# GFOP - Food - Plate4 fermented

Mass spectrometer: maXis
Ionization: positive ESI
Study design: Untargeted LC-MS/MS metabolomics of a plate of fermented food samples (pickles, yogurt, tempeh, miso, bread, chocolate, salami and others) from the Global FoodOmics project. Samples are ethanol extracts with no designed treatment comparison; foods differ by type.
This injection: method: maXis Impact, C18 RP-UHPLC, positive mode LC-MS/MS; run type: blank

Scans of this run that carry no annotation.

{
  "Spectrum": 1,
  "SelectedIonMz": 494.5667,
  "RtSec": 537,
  "moz": [242.291, 494.566],
  "intensity": [40, 999]
}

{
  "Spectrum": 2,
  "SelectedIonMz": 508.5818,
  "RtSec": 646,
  "moz": [507.326, 508.581],
  "intensity": [115, 999]
}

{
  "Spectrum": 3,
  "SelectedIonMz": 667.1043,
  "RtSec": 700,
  "moz": [135.004, 389.240, 475.280, 651.429, 651.767, 667.107],
  "intensity": [89, 63, 67, 69, 136, 999]
}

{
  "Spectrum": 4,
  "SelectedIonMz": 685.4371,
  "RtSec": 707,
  "moz": [683.442, 685.436],
  "intensity": [17, 999]
}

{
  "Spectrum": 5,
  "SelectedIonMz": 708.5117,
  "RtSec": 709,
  "moz": [135.006, 175.039, 439.205, 440.204, 495.265, 496.272, 551.329, 552.335, 553.336, 607.394, 608.395, 609.398, 663.455, 664.459, 665.463, 686.445],
  "intensity": [48, 78, 138, 47, 582, 193, 909, 278, 53, 999, 344, 85, 794, 462, 118, 58]
}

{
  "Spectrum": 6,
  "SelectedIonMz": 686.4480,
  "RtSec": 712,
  "moz": [670.782, 683.439, 684.443, 686.445],
  "intensity": [44, 62, 36, 999]
}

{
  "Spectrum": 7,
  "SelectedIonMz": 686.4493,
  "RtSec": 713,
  "moz": [226.957, 475.280, 670.776, 671.121, 683.441, 686.448],
  "intensity": [38, 58, 84, 44, 58, 999]
}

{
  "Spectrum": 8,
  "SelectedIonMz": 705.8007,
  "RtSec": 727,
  "moz": [380.242, 435.288, 438.291, 496.328, 705.800],
  "intensity": [78, 45, 48, 58, 999]
}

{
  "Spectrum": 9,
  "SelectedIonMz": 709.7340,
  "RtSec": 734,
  "moz": [438.278, 467.306, 525.350, 583.383, 641.431, 706.140, 706.482, 706.816, 707.150, 709.733],
  "intensity": [62, 59, 73, 51, 81, 331, 307, 275, 152, 999]
}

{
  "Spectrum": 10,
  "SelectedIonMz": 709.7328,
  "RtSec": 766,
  "moz": [312.159, 351.223, 409.264, 554.357, 582.388, 612.416, 706.141, 706.479, 709.734],
  "intensity": [99, 62, 53, 78, 57, 79, 62, 63, 999]
}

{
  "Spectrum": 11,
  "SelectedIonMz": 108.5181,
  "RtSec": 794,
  "moz": [57.937, 87.006, 90.948, 92.948, 97.009, 99.947, 101.949, 106.016],
  "intensity": [989, 453, 607, 271, 795, 999, 369, 838]
}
